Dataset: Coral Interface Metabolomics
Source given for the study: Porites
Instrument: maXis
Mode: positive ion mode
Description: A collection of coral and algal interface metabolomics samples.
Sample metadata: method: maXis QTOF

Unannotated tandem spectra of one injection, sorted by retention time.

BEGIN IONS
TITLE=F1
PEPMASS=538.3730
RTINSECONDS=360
538.3708 100
132.0911 32
104.0941 28
178.0971 20
535.2853 19
127.1188 18
401.2026 17
105.0581 17
133.1009 17
105.0979 15
227.0702 14
86.0788 14
142.9368 14
337.0894 14
END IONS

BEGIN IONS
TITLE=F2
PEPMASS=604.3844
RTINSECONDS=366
604.3821 100
243.2868 21
196.0866 16
190.9951 15
284.0050 15
136.1085 14
229.0999 14
280.1288 14
412.8412 14
79.0423 14
91.0389 14
517.6616 14
414.8875 13
456.7276 13
END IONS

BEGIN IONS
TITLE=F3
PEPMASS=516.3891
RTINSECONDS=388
516.3866 100
104.0930 75
132.0915 42
105.0954 16
436.1970 16
104.1112 13
47.0199 13
124.9382 12
95.0700 12
227.1989 12
381.1795 12
121.0905 11
267.1660 11
370.7109 11
END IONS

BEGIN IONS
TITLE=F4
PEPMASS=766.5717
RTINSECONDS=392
184.0668 100
104.0941 31
504.3436 28
505.3405 27
185.0672 21
167.0965 16
445.2599 16
534.1775 15
506.3399 15
207.1280 14
145.0576 14
676.1954 14
562.8118 14
647.1478 14
END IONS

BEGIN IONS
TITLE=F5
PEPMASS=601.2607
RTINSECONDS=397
601.2615 100
270.9805 21
340.3126 9
97.0499 9
273.0011 9
456.2348 9
251.9768 9
327.2539 9
482.3550 8
224.1381 8
582.2464 8
242.2831 8
477.1779 8
225.1183 8
END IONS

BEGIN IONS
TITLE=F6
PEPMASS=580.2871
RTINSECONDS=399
301.1376 100
353.2636 38
203.1418 16
248.9910 13
302.1382 13
174.0835 12
566.1226 11
165.1210 11
235.1787 11
301.2097 11
360.9096 10
157.0898 10
313.1986 10
350.2192 10
END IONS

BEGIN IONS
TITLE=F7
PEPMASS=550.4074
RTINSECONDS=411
236.1423 100
550.4038 49
237.1463 32
532.3963 30
184.0611 24
533.4001 19
138.0518 17
277.2047 17
105.0586 16
244.8827 16
338.8943 16
190.0316 16
236.1794 15
490.5663 15
END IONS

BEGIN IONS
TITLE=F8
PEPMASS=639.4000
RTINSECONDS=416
639.4014 100
485.3020 22
621.3911 15
467.2850 14
547.3417 11
622.4033 11
311.1638 8
379.2062 7
602.0539 7
430.4409 7
524.3126 7
310.8841 7
529.3315 7
469.2681 6
END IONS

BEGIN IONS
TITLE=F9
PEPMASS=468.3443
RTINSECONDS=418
294.3106 100
295.3180 31
312.3246 21
155.0029 20
296.3217 19
95.0748 19
466.3306 17
222.1131 16
385.2934 15
195.0942 15
394.2399 14
393.2330 12
380.7066 11
101.0827 11
END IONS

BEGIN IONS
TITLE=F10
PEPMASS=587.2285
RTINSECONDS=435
587.2267 100
511.2126 48
482.2048 33
527.2122 25
483.2106 24
544.2397 23
528.2111 20
499.2108 20
543.2380 19
512.2095 18
490.1577 17
500.2177 17
159.1246 15
544.3018 15
END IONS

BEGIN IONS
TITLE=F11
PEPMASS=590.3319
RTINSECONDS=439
473.2980 100
532.3704 44
474.3014 31
104.0941 19
533.3758 13
404.2570 12
324.3230 10
513.2114 9
478.3348 8
406.2514 8
125.0472 7
194.0513 7
475.2976 7
106.0965 7
END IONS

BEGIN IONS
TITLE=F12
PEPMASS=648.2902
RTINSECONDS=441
532.3702 100
533.3741 59
473.3012 45
347.1931 38
474.2973 20
414.2638 12
181.0770 11
104.0922 10
211.0806 10
403.2358 10
486.0029 9
371.2242 9
466.1730 8
551.3168 8
END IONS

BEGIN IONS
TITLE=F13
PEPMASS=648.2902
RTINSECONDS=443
473.2990 100
532.3702 90
347.1884 51
104.0939 37
474.3048 28
533.3777 25
141.0463 21
173.1221 21
262.2502 20
104.0423 19
225.2286 18
251.1506 18
337.0979 18
401.1746 17
END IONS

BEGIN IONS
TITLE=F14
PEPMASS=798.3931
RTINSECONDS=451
168.0291 100
167.0352 33
151.0018 33
654.3459 30
186.0056 13
593.3015 12
618.3023 12
684.3921 11
485.3061 11
544.3512 11
655.3503 11
198.8801 11
280.1284 11
503.2398 11
END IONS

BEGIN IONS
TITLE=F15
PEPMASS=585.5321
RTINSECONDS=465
304.2574 100
305.2580 22
306.2610 12
282.2732 9
349.2085 8
165.0827 7
283.2717 5
121.0906 4
91.0407 4
529.1766 4
235.8865 4
354.2335 4
END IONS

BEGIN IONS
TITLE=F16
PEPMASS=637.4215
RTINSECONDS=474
637.4236 100
545.3593 10
295.1669 9
619.2549 8
498.2906 6
560.2386 6
546.3680 6
619.4029 5
387.2272 5
559.3324 5
47.9325 4
208.1049 4
193.1138 4
465.0496 4
END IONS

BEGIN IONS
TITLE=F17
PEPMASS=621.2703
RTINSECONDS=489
621.2711 100
547.2320 67
545.2156 44
619.2499 38
548.2391 23
563.2667 17
531.2454 16
519.2405 16
560.2422 15
562.2557 14
515.2426 14
83.0425 13
104.0364 13
283.1984 12
END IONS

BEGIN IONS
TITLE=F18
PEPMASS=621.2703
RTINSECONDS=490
621.2695 100
547.2318 78
619.2512 50
591.2546 45
545.2205 36
548.2335 33
560.2477 31
549.2509 31
559.2337 30
546.2278 27
531.2395 24
592.2614 20
589.2290 18
562.2542 18
END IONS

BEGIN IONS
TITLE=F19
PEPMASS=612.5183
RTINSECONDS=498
327.2220 100
612.5220 72
297.2012 52
328.2257 50
239.2324 29
85.0153 26
535.2532 23
195.1684 20
610.5186 17
610.3436 17
107.0715 17
298.2036 17
60.9853 16
610.2850 16
END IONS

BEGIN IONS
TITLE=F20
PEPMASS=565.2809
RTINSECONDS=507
565.2818 100
421.2287 16
477.2221 13
547.2726 13
249.1527 12
157.0900 12
538.2772 12
515.2372 12
550.2509 12
165.1009 11
535.2683 10
111.0664 10
89.0467 10
347.1535 10
END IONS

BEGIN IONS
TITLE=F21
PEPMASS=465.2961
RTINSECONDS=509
140.9842 100
197.0129 41
98.9701 32
122.9732 23
198.0173 16
155.0025 11
255.1297 11
79.8878 11
159.0268 10
130.0133 10
421.3097 9
168.0279 8
82.9302 8
107.0736 8
END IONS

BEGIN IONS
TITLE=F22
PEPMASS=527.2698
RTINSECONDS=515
449.2405 100
451.2597 57
341.1671 19
452.2581 19
146.9701 18
450.2419 17
283.2554 17
524.2684 17
167.0608 14
335.1728 14
169.0219 14
249.1577 14
353.0826 14
468.2579 13
END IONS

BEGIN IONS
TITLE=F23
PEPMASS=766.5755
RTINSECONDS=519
184.0658 100
321.3108 27
86.0822 7
766.5692 6
361.2692 5
186.0734 5
322.3112 5
606.5667 5
337.0947 5
END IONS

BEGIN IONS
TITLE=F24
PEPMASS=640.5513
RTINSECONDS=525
640.5533 100
297.2042 38
109.0882 28
195.1653 27
221.1311 27
449.2407 26
121.0928 25
581.1819 22
89.0428 22
625.2192 20
155.0880 17
479.2602 17
147.0753 16
177.1526 16
END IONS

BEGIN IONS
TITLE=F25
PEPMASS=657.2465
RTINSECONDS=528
657.2485 100
625.2164 91
626.2256 51
627.2171 46
593.1932 31
584.2040 28
565.1808 24
628.2244 24
595.1925 20
594.2032 18
198.8553 18
585.2070 17
519.1865 17
575.1788 17
END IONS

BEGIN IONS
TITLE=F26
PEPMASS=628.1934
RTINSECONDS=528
355.0675 100
223.0563 65
285.0081 53
356.0653 40
299.0576 32
357.0653 27
359.0257 22
266.9951 22
360.0207 22
371.0976 20
225.0396 20
567.2200 18
298.0794 18
300.0645 17
END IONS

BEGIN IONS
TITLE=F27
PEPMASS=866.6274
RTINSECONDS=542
866.6252 100
526.5238 18
254.8169 16
134.0775 15
394.3363 14
387.3800 14
616.5303 14
477.4261 14
652.5236 13
428.7361 13
179.1084 12
501.2762 12
805.0062 12
552.0133 12
END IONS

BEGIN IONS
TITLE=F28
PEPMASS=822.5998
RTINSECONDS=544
822.5986 100
423.2183 36
669.0258 31
203.0436 29
340.8087 29
491.4316 28
277.0899 26
434.7010 26
277.2157 26
254.8319 25
177.1002 24
237.1191 24
451.2688 24
818.8904 23
END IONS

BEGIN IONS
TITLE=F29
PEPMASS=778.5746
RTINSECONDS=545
778.5729 100
184.0657 92
430.6977 25
298.9958 22
133.0770 20
254.8166 20
147.1075 19
179.1084 19
355.0770 19
586.2352 19
342.7635 18
689.1342 18
143.0797 18
463.2683 18
END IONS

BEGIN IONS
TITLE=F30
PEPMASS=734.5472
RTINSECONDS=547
362.8229 100
734.5478 96
360.8235 65
359.8839 48
573.2077 45
580.1726 45
104.1055 44
399.2470 43
421.8167 42
649.4119 41
306.8567 40
462.2896 39
224.0077 38
253.9346 38
END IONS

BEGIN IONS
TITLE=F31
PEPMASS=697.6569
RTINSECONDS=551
360.3198 100
361.3248 34
362.3338 11
557.2144 10
616.2209 9
621.1243 7
431.0481 7
361.2651 6
176.0565 6
636.1642 6
423.2382 6
523.8269 6
184.8825 6
365.1522 6
END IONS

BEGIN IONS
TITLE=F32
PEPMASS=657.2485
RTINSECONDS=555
657.2440 100
607.2079 63
639.2400 46
640.2420 46
641.2335 34
608.2006 30
627.2103 28
455.2422 24
579.2153 18
654.5490 18
610.2063 18
565.1993 17
580.2216 17
611.7419 16
END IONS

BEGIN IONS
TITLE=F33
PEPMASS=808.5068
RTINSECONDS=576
750.5478 100
751.5500 44
184.0670 26
752.5493 14
184.0927 11
196.8614 11
216.9087 10
214.9893 10
171.0257 10
215.9961 10
374.7243 9
381.1916 9
382.0032 9
479.1910 9
END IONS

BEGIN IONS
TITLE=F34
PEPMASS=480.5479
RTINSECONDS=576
480.5497 100
337.0961 17
89.0448 8
449.2519 8
123.0302 8
151.0030 7
169.0736 7
184.0697 7
157.0949 7
313.3326 7
165.1059 7
184.8871 7
99.0669 7
165.1314 7
END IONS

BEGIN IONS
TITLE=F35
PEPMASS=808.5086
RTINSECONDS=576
750.5501 100
751.5524 51
184.0652 21
200.8506 16
254.8203 13
256.2616 10
232.0675 10
752.5631 10
371.1825 10
750.6314 10
283.0312 9
490.8582 9
778.4438 9
103.0390 9
END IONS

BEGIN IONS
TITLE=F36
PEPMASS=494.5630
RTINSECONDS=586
494.5644 100
309.0944 9
242.2778 7
139.0699 5
270.3110 5
147.1023 4
196.8582 4
492.2588 4
324.2531 4
421.2928 4
382.6594 4
254.0287 4
271.3079 4
155.0085 4
END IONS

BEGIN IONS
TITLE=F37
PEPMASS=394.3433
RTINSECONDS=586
394.3431 100
134.0850 59
322.2519 34
268.1840 15
184.8824 13
231.1140 9
166.0930 8
335.1756 8
224.0753 7
234.1370 7
250.0962 7
150.9489 6
323.2487 6
339.1507 6
END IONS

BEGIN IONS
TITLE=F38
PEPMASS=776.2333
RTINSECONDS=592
355.0676 100
299.0585 62
371.0984 55
356.0704 39
359.0277 38
429.0892 32
285.0052 31
297.0811 31
223.0568 29
372.0996 29
357.0667 27
225.0407 24
281.0513 23
445.1125 21
END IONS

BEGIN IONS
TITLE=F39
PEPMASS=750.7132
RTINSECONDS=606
430.6963 100
432.6955 55
428.7004 38
372.7346 33
374.7318 31
376.7270 27
427.7318 27
486.6576 26
483.7017 22
478.7387 20
487.6963 20
258.8138 19
430.7556 18
434.6975 18
END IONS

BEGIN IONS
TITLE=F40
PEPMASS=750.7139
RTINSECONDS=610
432.6907 100
430.6962 52
370.7350 35
483.6987 34
488.6592 31
374.7338 28
427.7359 26
376.7311 23
428.6982 22
434.6918 20
254.8224 20
482.7409 19
425.7345 18
372.7359 16
END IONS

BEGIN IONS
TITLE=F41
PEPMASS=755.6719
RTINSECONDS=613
490.6503 100
488.6532 94
432.6902 67
434.6915 65
430.6942 48
486.6550 43
184.0638 40
256.8156 39
376.7374 38
370.7378 31
372.7282 24
378.7215 24
200.8508 24
546.6073 24
END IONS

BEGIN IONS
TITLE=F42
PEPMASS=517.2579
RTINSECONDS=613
517.2547 100
138.8940 23
123.0277 21
184.8846 17
243.8478 14
357.2061 14
502.2365 14
515.3528 14
183.9262 13
196.8604 13
393.3173 13
108.9889 13
193.8932 13
198.8578 13
END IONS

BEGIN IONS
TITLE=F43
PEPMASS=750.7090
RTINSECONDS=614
430.6946 100
374.7340 63
432.6920 59
428.6988 48
372.7378 44
485.6859 41
483.7045 39
425.7369 34
434.6862 29
429.7340 28
427.7370 27
376.7209 26
200.8500 25
488.6552 24
END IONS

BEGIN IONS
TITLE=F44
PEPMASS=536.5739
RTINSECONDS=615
536.5750 100
282.2746 48
284.2872 19
299.2992 18
414.1907 13
283.2513 12
152.0746 12
167.0295 12
95.0738 11
234.2891 11
281.0608 11
389.1693 11
237.0969 11
179.0867 11
END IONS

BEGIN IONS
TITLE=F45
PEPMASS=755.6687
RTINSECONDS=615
432.6902 100
434.6884 83
430.6964 78
488.6533 34
543.6680 32
489.6819 30
256.8143 25
544.6212 25
436.6790 24
254.8176 24
486.6583 23
546.6163 23
376.7271 22
370.7414 22
END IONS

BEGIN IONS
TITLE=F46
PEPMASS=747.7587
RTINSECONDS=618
372.7349 100
427.7371 65
428.6940 62
374.7350 58
425.7399 56
370.7410 53
430.6906 42
316.7691 39
480.7410 29
376.7290 29
196.8576 28
371.7739 28
486.6560 27
483.6963 24
END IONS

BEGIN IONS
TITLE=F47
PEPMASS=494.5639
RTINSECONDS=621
494.5633 100
168.0229 5
117.0793 5
365.1670 5
198.8494 5
151.9963 4
147.0060 4
307.1105 4
321.1359 4
270.3192 4
319.1334 4
96.9108 4
340.3163 4
350.9934 4
END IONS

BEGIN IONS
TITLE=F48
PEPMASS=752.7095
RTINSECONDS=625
432.6909 100
434.6852 64
430.6938 62
488.6544 55
372.7368 45
428.6942 44
374.7327 39
490.6502 34
485.6966 32
486.6581 30
256.8178 30
427.7322 26
436.6861 23
487.6962 23
END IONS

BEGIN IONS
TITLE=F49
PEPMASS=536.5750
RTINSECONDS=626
536.5756 100
284.2911 9
282.2768 8
299.3001 8
299.0483 7
183.0515 6
417.0324 5
169.0270 5
198.9841 5
348.3766 5
266.0790 5
361.0232 5
235.0813 5
186.8881 4
END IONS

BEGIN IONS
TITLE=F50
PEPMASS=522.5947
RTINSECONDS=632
522.5926 100
270.3081 15
258.8250 12
223.0859 12
451.7497 11
211.0376 11
221.0507 11
206.8565 10
470.8940 10
136.0784 10
243.2807 10
263.2557 10
103.9958 10
140.8907 10
END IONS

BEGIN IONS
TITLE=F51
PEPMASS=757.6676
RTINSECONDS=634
490.6511 100
432.6920 50
488.6514 48
546.6143 35
434.6905 31
374.7294 28
254.8198 25
371.0971 23
196.8571 20
258.8149 20
486.6618 18
372.7354 17
430.6989 16
544.6135 15
END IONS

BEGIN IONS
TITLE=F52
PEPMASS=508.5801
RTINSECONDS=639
508.5788 100
469.3684 27
337.1060 19
343.1722 15
190.1035 15
105.0651 15
248.1608 14
242.8377 14
93.0609 14
136.0321 13
109.0537 12
282.8474 12
165.0446 12
299.8076 11
END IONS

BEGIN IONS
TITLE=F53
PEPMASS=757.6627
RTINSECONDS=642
490.6511 100
488.6502 85
436.6920 46
434.6837 45
254.8203 44
432.7003 37
486.6577 35
544.6155 33
314.7706 29
372.7375 28
546.6100 26
430.6939 26
489.6805 23
571.3934 23
END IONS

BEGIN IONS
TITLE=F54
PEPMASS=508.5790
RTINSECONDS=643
508.5789 100
248.1575 19
132.0684 15
165.1033 15
185.8812 15
92.0395 14
157.0700 13
505.3253 13
360.1587 13
88.0587 12
258.3022 12
402.9209 12
104.0181 12
506.5281 12
END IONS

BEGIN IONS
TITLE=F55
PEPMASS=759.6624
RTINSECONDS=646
490.6530 100
546.6152 61
486.6519 45
548.6161 45
430.6953 40
488.6587 34
550.6068 33
374.7298 31
494.6505 30
256.8183 29
432.6906 27
544.6149 24
376.7395 21
428.6997 17
END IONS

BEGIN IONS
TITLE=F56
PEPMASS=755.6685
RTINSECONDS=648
488.6554 100
490.6519 97
432.6908 88
434.6890 68
430.6939 56
256.8169 37
436.6887 31
428.6980 28
372.7333 23
489.6914 21
487.6989 19
546.6104 18
254.8165 15
374.7420 15
END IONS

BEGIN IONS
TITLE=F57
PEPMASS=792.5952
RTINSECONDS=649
792.5981 100
550.6039 25
256.8149 20
196.8623 15
301.1861 15
672.5726 15
530.9946 14
515.7870 14
517.6668 14
215.1236 14
237.1251 14
448.7135 14
575.6484 14
149.1254 13
END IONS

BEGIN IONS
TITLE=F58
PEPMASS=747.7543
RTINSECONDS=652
430.6944 100
374.7318 95
372.7406 78
427.7361 52
428.6990 50
425.7365 48
370.7378 41
483.7003 32
256.8123 30
432.6985 30
511.5570 29
369.7786 25
214.1533 25
423.7409 24
END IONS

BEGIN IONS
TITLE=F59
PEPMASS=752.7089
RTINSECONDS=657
432.6909 100
430.6961 46
486.6549 40
488.6540 38
490.6525 38
428.7019 37
372.7331 30
376.7265 28
434.6873 27
487.6897 21
256.8138 18
483.6969 16
485.6924 15
427.7395 15
END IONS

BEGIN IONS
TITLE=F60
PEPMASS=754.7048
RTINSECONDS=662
488.6546 100
432.6929 98
430.6942 83
486.6587 54
490.6509 52
434.6904 49
544.6273 39
372.7415 38
492.6534 37
428.6999 33
256.8157 33
258.8147 32
376.7323 31
370.7362 31
END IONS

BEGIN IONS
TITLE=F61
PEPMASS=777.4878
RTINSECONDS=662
374.7331 100
430.6931 56
256.8143 50
254.8182 34
258.8128 32
372.7346 30
663.5038 30
486.6549 27
434.6876 27
196.8581 26
314.7817 25
488.6508 22
432.6914 21
198.8521 21
END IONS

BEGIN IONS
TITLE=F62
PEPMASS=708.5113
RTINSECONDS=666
607.3926 100
551.3320 47
663.4533 42
608.3928 36
495.2617 35
664.4567 30
496.2614 22
665.4556 16
552.3383 15
551.4133 13
99.1017 12
663.1412 12
254.8224 12
117.0795 11
END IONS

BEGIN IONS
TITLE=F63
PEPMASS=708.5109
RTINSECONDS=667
663.4530 100
607.3911 92
551.3293 58
608.3907 45
495.2682 41
496.2627 24
664.4559 20
256.8157 16
325.1133 15
552.3352 14
191.1325 13
553.3280 13
531.2414 11
596.0849 11
END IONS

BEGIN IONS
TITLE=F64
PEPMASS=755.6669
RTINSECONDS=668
488.6537 100
432.6896 97
430.6933 50
434.6883 48
372.7321 43
428.6971 43
486.6573 42
544.6143 41
254.8185 25
316.7717 25
376.7353 21
389.1930 20
546.6145 20
196.8556 20
END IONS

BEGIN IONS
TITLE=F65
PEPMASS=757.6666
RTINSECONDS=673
490.6526 100
488.6533 68
430.6983 62
432.6906 59
492.6513 51
434.6850 50
546.6152 45
486.6573 36
548.6124 29
254.8194 27
258.8157 27
256.8204 26
544.6186 26
196.8572 20
END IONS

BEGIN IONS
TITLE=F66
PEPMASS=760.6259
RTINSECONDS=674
490.6526 100
546.6149 85
548.6138 79
492.6545 64
372.7416 59
488.6513 49
432.6910 42
550.6072 38
430.6964 37
494.6507 36
544.6245 29
434.6941 27
254.8208 26
374.7364 25
END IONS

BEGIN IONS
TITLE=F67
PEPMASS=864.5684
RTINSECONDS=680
806.6061 100
807.6169 46
808.6255 15
434.6973 13
548.6086 13
187.1025 12
283.0239 10
806.5318 10
194.1093 9
809.6248 9
536.6147 9
809.4435 9
181.8080 9
374.7367 9
END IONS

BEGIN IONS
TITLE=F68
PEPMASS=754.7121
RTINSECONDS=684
432.6919 100
488.6543 67
490.6533 65
434.6893 56
430.6992 56
428.6983 48
486.6594 43
254.8179 31
374.7303 22
485.6995 20
431.7311 20
258.8093 18
546.6139 16
487.6952 16
END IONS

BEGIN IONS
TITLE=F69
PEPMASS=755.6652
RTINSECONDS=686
488.6562 100
432.6965 84
434.6938 80
490.6531 80
372.7399 74
430.6960 73
256.8175 50
486.6613 43
254.8182 39
546.6150 36
544.6118 32
492.6507 27
428.6975 22
374.7322 21
END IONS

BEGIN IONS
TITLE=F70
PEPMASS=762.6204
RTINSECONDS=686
548.6097 100
430.6991 70
550.6085 60
432.6914 48
546.6104 44
254.8172 41
488.6572 39
314.7781 31
434.6922 29
312.7835 26
604.5704 25
490.6526 23
374.7312 23
198.8546 21
END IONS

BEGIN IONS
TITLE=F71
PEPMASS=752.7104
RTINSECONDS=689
488.6548 100
430.6980 80
486.6558 42
432.6908 38
434.6914 29
485.6944 29
370.7377 26
374.7352 22
258.8131 22
256.8141 21
376.7326 19
314.7707 18
487.6972 15
428.7021 15
END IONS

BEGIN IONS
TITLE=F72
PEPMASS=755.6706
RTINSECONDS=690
488.6567 100
490.6519 70
432.6948 49
430.6955 47
434.6888 43
254.8207 37
486.6573 35
436.6872 31
486.6904 29
374.7366 26
256.8169 25
485.6957 24
428.6946 23
184.0702 22
END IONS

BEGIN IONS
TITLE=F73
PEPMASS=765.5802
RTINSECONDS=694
432.6952 100
490.6539 60
488.6523 47
550.6076 46
254.8182 45
256.8151 44
430.6966 42
258.8182 41
492.6516 41
434.6921 40
606.5720 40
548.6160 38
546.6100 35
552.6004 34
END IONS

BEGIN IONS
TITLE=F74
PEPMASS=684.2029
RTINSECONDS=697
359.0268 100
355.0688 50
239.0872 48
429.0878 46
360.0259 38
361.0235 37
149.0368 32
285.0072 24
299.0603 24
430.0932 22
341.0195 22
287.0052 20
489.0547 20
419.9905 20
END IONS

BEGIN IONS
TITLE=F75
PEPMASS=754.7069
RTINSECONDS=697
488.6528 100
434.6892 92
432.6942 80
490.6529 54
486.6602 47
430.6989 37
256.8144 36
428.7057 36
254.8176 26
372.7312 19
487.7024 19
424.2372 17
485.6975 15
123.0833 15
END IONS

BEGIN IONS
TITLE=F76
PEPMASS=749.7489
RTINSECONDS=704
430.6945 100
432.6900 58
428.6968 54
374.7289 54
376.7305 53
425.7403 42
372.7338 36
427.7374 33
630.5468 31
254.8138 25
486.6553 22
256.8163 22
434.6887 22
424.7778 22
END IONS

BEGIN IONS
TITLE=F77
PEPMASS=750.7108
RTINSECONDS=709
430.6961 100
432.6905 61
372.7345 45
434.6885 45
427.7342 43
428.6975 38
256.8162 32
486.6610 31
314.7725 31
488.6609 31
483.7003 28
260.8107 27
233.0252 24
316.7726 24
END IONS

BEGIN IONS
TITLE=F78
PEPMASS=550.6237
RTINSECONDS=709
550.6266 100
82.9301 19
196.8597 13
261.8476 13
140.8928 11
198.8514 11
138.8988 10
518.6882 10
251.9451 10
80.9342 9
190.0153 9
548.3497 9
147.0445 8
145.0887 8
END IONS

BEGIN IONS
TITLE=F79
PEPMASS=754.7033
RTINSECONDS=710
488.6539 100
432.6897 75
490.6526 50
430.6983 47
486.6512 33
434.6886 29
428.6906 28
254.8184 25
546.6072 25
256.8149 22
312.7756 21
372.7376 20
258.8123 20
374.7315 20
END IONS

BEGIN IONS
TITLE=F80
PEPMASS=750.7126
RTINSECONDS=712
430.6956 100
428.6985 58
432.6935 48
374.7292 46
488.6557 39
372.7346 36
486.6609 34
256.8157 32
254.8171 27
483.6956 27
429.7299 23
378.7220 16
562.4310 16
478.7447 15
END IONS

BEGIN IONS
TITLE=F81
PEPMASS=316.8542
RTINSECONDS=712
82.9503 100
80.9535 93
213.1637 83
256.1789 76
111.0971 52
153.0770 50
149.0910 47
315.2568 47
222.1290 45
198.9010 44
175.0534 42
142.9263 40
276.2216 40
240.1595 40
END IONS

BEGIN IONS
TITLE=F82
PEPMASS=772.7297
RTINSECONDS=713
254.8865 100
198.9101 65
488.7849 64
548.7484 54
376.8286 52
490.7753 51
432.8097 50
428.8039 46
430.8062 44
256.8831 43
372.8276 41
374.8290 37
550.7549 36
552.7451 36
END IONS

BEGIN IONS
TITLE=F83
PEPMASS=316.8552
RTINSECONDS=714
80.9534 100
82.9507 95
257.1776 79
256.1873 71
105.0556 70
107.0788 66
198.9064 65
80.9679 65
315.2668 63
123.0996 58
255.1802 58
296.2365 57
217.1964 56
278.2030 55
END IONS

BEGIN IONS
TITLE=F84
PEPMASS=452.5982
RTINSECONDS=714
228.2883 100
359.3923 100
312.3413 94
382.2850 75
337.1918 74
450.4817 72
88.0900 71
232.2610 70
184.9261 67
198.9040 67
203.1437 67
291.2037 67
229.2859 66
414.9629 66
END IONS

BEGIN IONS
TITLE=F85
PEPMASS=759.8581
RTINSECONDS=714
490.7792 100
488.7802 73
546.7527 60
548.7529 60
254.8827 52
430.8038 47
492.7776 46
256.8813 40
432.8079 35
486.7890 32
428.8096 29
436.8003 26
544.7606 21
550.7548 20
END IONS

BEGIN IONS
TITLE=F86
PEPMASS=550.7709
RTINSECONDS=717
550.7723 100
258.8755 23
140.9286 18
138.9278 14
80.9664 13
383.2862 13
198.9106 12
548.3995 11
321.2457 11
337.1964 11
387.2119 10
216.0472 10
233.0731 10
263.1476 10
END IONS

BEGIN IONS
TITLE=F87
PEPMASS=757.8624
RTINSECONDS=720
490.7802 100
488.7756 78
492.7753 76
432.8043 58
546.7566 55
430.8081 50
374.8310 48
486.7787 40
254.8855 33
544.7578 32
256.8831 31
370.8350 29
260.8746 22
376.8225 22
END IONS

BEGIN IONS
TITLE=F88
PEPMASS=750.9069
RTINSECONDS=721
430.8073 100
432.8033 74
488.7791 59
483.8226 40
372.8287 38
374.8309 27
427.8417 26
314.8552 24
428.8143 22
429.8432 21
482.8624 19
487.8094 19
189.0983 18
171.1869 17
END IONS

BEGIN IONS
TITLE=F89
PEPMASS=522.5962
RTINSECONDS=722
522.5923 100
196.8596 25
233.0241 25
191.0087 20
457.3053 19
519.2999 19
271.3285 17
113.1460 15
286.1127 15
151.0394 15
203.0880 15
413.2005 15
210.0768 15
345.1335 14
END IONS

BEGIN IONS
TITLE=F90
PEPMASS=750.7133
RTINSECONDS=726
430.6962 100
372.7397 55
432.6916 52
428.6996 50
374.7354 38
376.7300 25
370.7416 23
427.7379 22
256.8153 21
434.6970 21
371.7720 20
429.7368 20
486.6594 19
478.7398 16
END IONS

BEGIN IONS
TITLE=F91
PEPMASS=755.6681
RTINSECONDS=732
488.6561 100
490.6503 95
432.6958 51
372.7340 50
434.6896 48
546.6122 42
430.6921 40
544.6180 33
492.6546 31
256.8217 31
486.6602 26
428.7051 25
374.7401 24
487.7026 24
END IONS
